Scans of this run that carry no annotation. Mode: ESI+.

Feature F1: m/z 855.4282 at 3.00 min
- ABUNDANT, above 50% of base peak: 407.2296
- LESS ABUNDANT, 10-50%: 213.1237 310.1764 408.2327
- LOW ABUNDANCE, below 10%: 116.0707 120.0807 126.0551 129.1024 167.0817 171.0765 195.1130 214.1270 311.1800 350.1352 447.1890 518.2609 544.2418 546.2563

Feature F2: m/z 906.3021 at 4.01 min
- ABUNDANT, above 50% of base peak: 537.1526 674.2242
- LESS ABUNDANT, 10-50%: 337.0602 456.0954 465.1061 483.1166 493.1270 511.1371 535.1108 553.1210 563.1954 630.2341 641.1750 647.2126 656.2126 675.2277 692.2343 754.2708

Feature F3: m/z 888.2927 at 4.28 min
- ABUNDANT, above 50% of base peak: 465.1062 535.1114
- LESS ABUNDANT, 10-50%: 280.0384 298.0495 320.0573 321.0649 337.0601 352.0708 447.0960 483.1167 491.1212 492.0927 553.1215 561.1279 579.1377 605.1536 623.1652 641.1741

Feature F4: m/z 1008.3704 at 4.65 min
- ABUNDANT, above 50% of base peak: 493.1265 537.1524 684.2446 702.2549
- LESS ABUNDANT, 10-50%: 337.0600 456.0937 463.1039 535.1119 553.1234 567.1635 569.1412 585.1743 597.1508 611.1874 629.2006 641.1738 685.2447 776.2924

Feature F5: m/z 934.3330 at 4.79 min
- ABUNDANT, above 50% of base peak: 537.1526 702.2548
- LESS ABUNDANT, 10-50%: 337.0598 465.1058 483.1163 493.1270 511.1391 535.1108 553.1202 591.2234 597.1490 641.1748 658.2658 675.2441 684.2435 703.2581 720.2654 826.3291

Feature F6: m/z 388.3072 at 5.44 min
- ABUNDANT, above 50% of base peak: 252.2131 329.2593 388.3076
- LESS ABUNDANT, 10-50%: 252.7146 371.2808
- LOW ABUNDANCE, below 10%: 111.0805 113.0599 115.0755 123.0806 169.0860 253.2170 287.2128 330.2621 346.2855 371.2566 372.2834 381.6853 385.3234

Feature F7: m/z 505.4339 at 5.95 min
- ABUNDANT, above 50% of base peak: 505.4344
- LESS ABUNDANT, 10-50%: 387.3374 429.3594 446.3859 463.4124 488.4078
- LOW ABUNDANCE, below 10%: 253.2207 332.3060 388.3409 404.3640 430.3627 445.4037 447.3893 464.4157 471.3814 472.3846 487.4246 489.4108

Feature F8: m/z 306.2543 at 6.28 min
- ABUNDANT, above 50% of base peak: 306.2544
- LESS ABUNDANT, 10-50%: 112.0507
- LOW ABUNDANCE, below 10%: 113.0598 265.1050 265.1422

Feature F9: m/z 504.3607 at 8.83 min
- ABUNDANT, above 50% of base peak: 347.1777 403.2405
- LESS ABUNDANT, 10-50%: 348.1809 459.3036
- LOW ABUNDANCE, below 10%: 101.0600 123.0419 123.0807 130.8738 136.9101 137.0574 151.0969 209.0793 211.0941 215.7570 264.2437 291.1147 388.2029 404.2435

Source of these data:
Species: Paraburkholderia sp. GV073
Mass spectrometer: Q Exactive
This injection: extract: methanol-water (1:1); material: culture supernatant; method: C18 reverse phase, positive mode, Q Exactive; strain: Paraburkholderia sp. GV073; medium: R2A
Project: Populus trees 153 microbial isolates
Accession: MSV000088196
